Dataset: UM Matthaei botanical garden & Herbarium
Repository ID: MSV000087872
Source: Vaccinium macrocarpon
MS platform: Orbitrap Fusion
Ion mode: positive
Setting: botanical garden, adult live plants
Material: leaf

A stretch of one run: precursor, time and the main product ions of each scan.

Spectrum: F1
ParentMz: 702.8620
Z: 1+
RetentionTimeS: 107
mz: [90.977,158.964,226.951,294.939,362.926,430.913]
I: [0.07,0.15,1.00,0.06,0.19,0.05]

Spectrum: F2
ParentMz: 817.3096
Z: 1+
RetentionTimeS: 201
mz: [89.967,131.163,172.971,232.082,235.094,335.362,335.398,347.286,380.828,397.146,443.152,467.366,547.940,646.557]
I: [0.05,0.05,0.05,0.06,0.07,0.12,0.05,0.05,0.06,0.83,1.00,0.06,0.05,0.06]

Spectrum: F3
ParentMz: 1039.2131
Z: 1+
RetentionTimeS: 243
mz: [141.843,152.055,287.054,335.378,335.412,353.066,439.067,451.066,573.102,579.552,599.079,707.099,725.113,746.261]
I: [0.05,0.04,1.00,0.06,0.08,0.04,0.35,0.09,0.08,0.04,0.18,0.07,0.39,0.05]

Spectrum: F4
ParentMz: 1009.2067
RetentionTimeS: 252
mz: [247.060,287.055,311.054,353.066,383.076,439.066,451.065,573.099,599.082,725.113,737.113,751.128,791.120,859.151]
I: [0.09,1.00,0.07,0.13,0.08,0.34,0.08,0.19,0.22,0.56,0.07,0.07,0.14,0.10]

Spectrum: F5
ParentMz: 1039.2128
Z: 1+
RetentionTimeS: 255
mz: [287.055,353.066,439.066,451.067,467.060,479.063,573.102,591.115,599.083,601.100,707.097,725.114,751.128,859.149]
I: [1.00,0.05,0.31,0.13,0.04,0.03,0.14,0.04,0.13,0.05,0.05,0.34,0.03,0.03]

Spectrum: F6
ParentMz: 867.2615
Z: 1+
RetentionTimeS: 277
mz: [247.060,287.055,288.059,309.064,327.075,351.075,369.085,393.085,407.077,411.094,453.106,604.160,706.264,746.311]
I: [0.03,0.05,0.03,0.33,0.68,0.72,1.00,0.56,0.04,0.04,0.37,0.03,0.03,0.04]

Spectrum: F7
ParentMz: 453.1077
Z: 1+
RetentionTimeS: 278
mz: [82.921,84.971,133.051,149.824,165.055,210.017,217.782,291.133,309.064,327.075,351.074,369.084,393.084,412.204]
I: [0.05,0.04,0.05,0.05,0.05,0.05,0.05,0.16,0.38,1.00,0.18,0.27,0.15,0.10]

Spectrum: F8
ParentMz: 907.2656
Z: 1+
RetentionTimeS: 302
mz: [85.029,119.049,127.039,139.017,197.096,247.081,298.080,303.050,375.196,568.207,734.773]
I: [0.12,0.04,0.04,0.03,0.30,0.11,0.03,1.00,0.03,0.03,0.04]

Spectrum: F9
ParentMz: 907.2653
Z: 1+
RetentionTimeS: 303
mz: [85.029,119.049,197.096,247.081,303.050]
I: [0.11,0.03,0.39,0.03,1.00]

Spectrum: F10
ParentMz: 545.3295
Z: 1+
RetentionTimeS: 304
mz: [64.942,78.030,82.911,333.050,359.167,365.267,540.025,545.330]
I: [0.02,0.02,0.02,0.04,0.03,0.03,0.03,1.00]

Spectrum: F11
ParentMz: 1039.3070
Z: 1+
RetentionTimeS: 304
mz: [85.029,119.049,127.039,197.096,229.071,247.081,303.050]
I: [0.10,0.03,0.02,0.49,0.03,0.06,1.00]

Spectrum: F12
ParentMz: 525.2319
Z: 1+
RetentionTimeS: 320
mz: [104.894,109.026,335.094,463.184,525.230]
I: [0.05,0.03,0.07,0.05,1.00]

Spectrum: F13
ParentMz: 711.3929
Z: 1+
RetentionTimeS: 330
mz: [82.917,103.043,354.400,451.151,629.516,711.393]
I: [0.06,0.05,0.07,0.06,0.06,1.00]

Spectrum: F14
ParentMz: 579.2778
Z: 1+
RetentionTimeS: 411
mz: [82.921,96.083,99.926,99.990,271.892,319.115,333.078,335.656,335.698,451.156,461.199,537.473,551.732,579.278]
I: [0.02,0.02,0.02,0.02,0.03,0.03,0.08,0.04,0.07,0.15,0.14,0.03,0.03,1.00]

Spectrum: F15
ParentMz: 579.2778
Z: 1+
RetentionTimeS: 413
mz: [82.912,82.920,197.056,240.117,333.078,335.662,335.697,335.753,424.882,451.157,461.198,579.277]
I: [0.03,0.02,0.03,0.03,0.06,0.04,0.07,0.04,0.04,0.22,0.17,1.00]

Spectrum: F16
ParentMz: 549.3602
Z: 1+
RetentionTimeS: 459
mz: [59.050,163.073,177.088,179.104,193.120,207.099,209.115,223.130,239.124,251.124,253.141,269.136,283.151,315.178]
I: [0.04,0.33,1.00,0.11,0.09,0.90,0.12,0.41,0.24,0.05,0.68,0.19,0.11,0.11]

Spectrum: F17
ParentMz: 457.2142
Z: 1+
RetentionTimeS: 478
mz: [163.072,177.088,193.119,206.974,207.010,221.026,307.263,347.168,357.151,375.161,393.172,398.177,411.183,416.189]
I: [0.04,0.10,0.06,0.23,0.07,0.05,0.05,0.07,0.68,0.98,1.00,0.06,0.13,0.19]

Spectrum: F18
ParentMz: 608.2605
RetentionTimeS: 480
mz: [448.225,452.221,475.212,477.227,492.252,502.236,503.244,521.261,535.234,536.242,548.240,549.249,576.235,593.236]
I: [0.04,0.05,0.22,0.08,0.07,0.07,0.34,0.18,0.06,0.18,0.51,1.00,0.04,0.04]

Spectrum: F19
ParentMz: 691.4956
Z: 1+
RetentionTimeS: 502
mz: [131.107,177.088,193.120,207.099,223.130,239.161,253.141,265.177,267.156,269.172,295.188,311.219,339.214,341.229]
I: [0.04,1.00,0.72,0.28,0.85,0.04,0.24,0.05,0.04,0.10,0.18,0.02,0.03,0.03]
